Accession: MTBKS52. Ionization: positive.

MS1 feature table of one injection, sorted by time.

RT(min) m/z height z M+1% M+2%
12.63 114.019 6.7e0 - - -
12.63 165.993 1.4e1 - - -
12.63 128.959 1.0e1 - - -
12.65 149.025 2.1e1 - - -
12.65 100.015 1.2e1 - - -
12.65 430.350 5.1e0 - - -
12.66 101.071 1.7e1 - - -
12.66 517.382 1.1e1 - - -
12.66 143.002 1.0e1 - - -
12.66 169.978 4.1e0 - - -
12.67 110.022 2.8e1 - - -
12.67 101.965 6.9e0 - - -
12.68 149.029 2.5e1 - - -
12.68 468.390 2.4e1 - - -
12.68 145.962 1.8e1 - - -
12.68 311.908 5.1e0 - - -
12.68 158.971 2.9e1 - - -
12.68 115.971 2.4e1 - - -
12.68 471.267 5.1e0 - - -
12.69 110.527 5.1e0 - - -
12.70 110.022 2.4e1 - - -
12.70 473.349 2.0e1 - - -
12.70 110.518 4.1e0 - - -
12.71 429.318 2.3e1 - - -
12.72 293.899 4.1e0 - - -
12.73 141.000 2.6e1 - - -
12.73 509.286 1.8e1 - - -
12.73 130.970 9.1e0 - - -
12.73 100.959 6.1e0 - - -
12.74 144.988 1.2e1 - - -
12.74 430.322 1.1e1 - - -
12.74 101.515 8.1e0 - - -
12.74 149.963 7.5e0 - - -
12.74 716.203 6.1e0 - - -
12.74 102.509 4.1e0 - - -
12.75 112.516 2.7e1 - - -
12.75 165.988 1.5e1 - - -
12.75 103.959 5.1e0 - - -
12.75 188.977 5.1e0 - - -
12.76 115.968 2.7e1 1 15 -
12.76 154.971 1.7e1 - - -
12.76 101.010 9.9e0 - - -
12.76 124.962 7.1e0 - - -
12.77 142.987 1.6e1 - - -
12.78 407.343 2.0e1 - - -
12.78 100.015 1.2e1 - - -
12.78 101.511 1.0e1 - - -
12.79 284.907 8.1e0 - - -
12.80 186.981 2.2e1 - - -
12.81 107.071 5.1e0 - - -
12.83 110.020 3.3e1 - - -
12.84 429.322 3.0e1 - - -
12.84 101.971 6.1e0 - - -
12.84 335.266 5.1e0 - - -
12.85 125.969 8.7e0 - - -
12.85 158.001 8.6e0 - - -
12.85 101.012 6.1e0 - - -
12.86 112.520 2.4e1 - - -
12.86 102.088 7.1e0 - - -
12.87 156.993 1.0e1 - - -
12.90 111.526 4.1e1 - - -
12.90 158.968 2.3e1 - - -
12.90 102.511 5.3e0 - - -
12.90 160.981 4.1e0 - - -
12.90 223.998 1.7e1 - - -
12.90 468.405 1.0e1 - - -
12.92 102.035 5.1e0 - - -
12.93 184.987 4.5e1 - - -
12.93 363.317 1.4e1 - - -
12.93 313.915 1.0e1 - - -
12.93 394.357 8.1e0 - - -
12.93 575.425 5.1e0 - - -
12.94 101.511 7.1e0 - - -
12.95 102.092 9.1e0 - - -
12.96 614.500 6.1e0 - - -
12.96 110.941 4.1e0 - - -
12.96 145.964 1.8e1 - - -
12.96 153.971 1.0e1 - - -
12.99 385.298 1.9e1 - - -
12.99 282.924 7.4e0 - - -
12.99 350.321 4.1e0 - - -
13.00 184.991 4.5e1 - - -
13.00 149.029 1.1e1 - - -
13.01 243.892 2.8e1 - - -
13.01 141.000 2.8e1 - - -
13.01 156.994 1.2e1 - - -
13.01 517.388 4.1e0 - - -
13.01 154.975 1.7e1 - - -
13.01 160.981 9.1e0 - - -
13.01 213.892 5.1e0 - - -
13.01 139.037 4.1e0 - - -
13.02 130.972 8.1e0 - - -
13.02 114.977 4.1e0 - - -
13.03 182.972 3.6e1 - - -
13.03 166.987 5.1e0 - - -
13.04 570.440 6.1e0 - - -
13.05 100.015 1.7e1 - - -
13.06 128.952 1.0e1 - - -
13.07 143.963 4.2e1 - - -
13.07 115.970 3.0e1 - - -
13.07 165.994 1.5e1 - - -
13.07 223.990 2.0e1 - - -
13.09 100.960 8.1e0 - - -
13.12 141.962 4.0e1 - - -
13.12 284.928 1.3e1 - - -
13.12 128.959 1.0e1 - - -
13.12 113.018 3.2e1 - - -
13.12 101.514 7.1e0 - - -
13.12 167.992 4.1e0 - - -
13.13 195.997 8.1e0 - - -
13.13 140.956 7.3e0 - - -
13.13 113.520 4.2e0 - - -
13.14 142.965 7.2e0 - - -
13.16 363.313 4.1e0 - - -
13.17 154.968 2.1e1 - - -
13.17 101.013 1.2e1 - - -
13.17 114.012 1.1e1 - - -
13.17 100.968 6.1e0 - - -
13.17 160.982 4.1e0 - - -
13.17 531.387 6.1e0 - - -
13.18 223.992 2.1e1 - - -
13.18 101.509 1.1e1 - - -
13.18 108.028 4.1e0 - - -
13.20 101.071 1.4e1 - - -
13.20 526.435 1.1e1 - - -
13.20 245.883 1.1e1 - - -
13.20 465.376 6.1e0 - - -
13.20 149.996 4.1e0 - - -
13.21 341.267 7.1e0 - - -
13.21 114.021 5.1e0 - - -
13.22 531.370 8.6e0 - - -
13.22 146.988 7.1e0 - - -
13.23 184.993 4.7e1 - - -
13.23 186.980 3.7e1 - - -
13.23 110.022 2.8e1 - - -
13.23 142.997 1.7e1 - - -
13.23 111.894 4.1e0 - - -
13.23 140.997 2.7e1 - - -
13.23 183.969 7.1e0 - - -
13.24 114.014 9.1e0 - - -
13.25 112.185 4.1e0 - - -
13.25 109.519 4.1e0 - - -
13.27 100.016 1.6e1 - - -
13.27 102.098 1.0e1 - - -
13.28 146.977 6.1e0 - - -
13.30 113.970 1.9e1 - - -
13.30 108.964 4.1e0 - - -
13.31 417.252 1.1e1 - - -
13.31 102.132 6.6e0 - - -
13.32 466.267 1.9e1 - - -
13.32 153.963 8.1e0 - - -
13.32 100.956 5.1e0 - - -
13.33 337.286 2.6e1 - - -
13.33 531.381 7.1e0 - - -
13.34 483.284 3.8e1 - - -
13.34 141.000 3.5e1 - - -
13.34 130.970 6.1e0 - - -
13.34 101.962 4.1e0 - - -
13.34 483.274 3.2e1 - - -
13.34 101.514 7.1e0 - - -
13.35 482.407 1.4e1 - - -
13.35 304.983 1.0e1 - - -
13.36 114.017 6.1e0 - - -
13.37 141.986 3.5e1 - - -
13.37 484.275 8.3e0 - - -
13.37 155.977 8.1e0 - - -
13.38 112.523 2.6e1 - - -
13.38 223.990 2.0e1 - - -
13.38 117.964 9.1e0 - - -
13.39 185.992 6.1e0 - - -
13.39 505.259 3.4e1 - - -
13.39 337.283 2.6e1 - - -
13.39 100.016 1.9e1 - - -
13.39 284.917 1.2e1 - - -
13.39 100.962 9.1e0 - - -
13.40 113.522 5.1e0 - - -
13.41 539.195 4.3e1 1 36 -
13.41 115.972 2.5e1 - - -
13.42 141.961 4.0e1 - - -
13.42 270.099 3.0e1 - - -
13.42 145.959 2.7e1 - - -
13.42 223.996 1.8e1 - - -
13.42 290.617 1.5e1 - - -
13.42 125.969 1.0e1 - - -
13.43 537.187 1.6e1 - - -
13.43 614.487 6.1e0 - - -
13.44 165.993 1.7e1 - - -
13.44 100.012 1.5e1 - - -
13.44 137.978 6.1e0 - - -
13.45 102.097 7.1e0 - - -
13.46 484.284 6.1e0 - - -
13.47 125.973 8.1e0 - - -
13.48 143.967 4.3e1 - - -
13.48 101.511 1.1e1 - - -
13.48 183.964 6.1e0 - - -
13.49 187.987 4.1e0 - - -
13.50 137.972 1.1e1 - - -
13.50 113.967 2.3e1 - - -
13.50 506.266 7.1e0 - - -
13.50 103.961 7.1e0 - - -
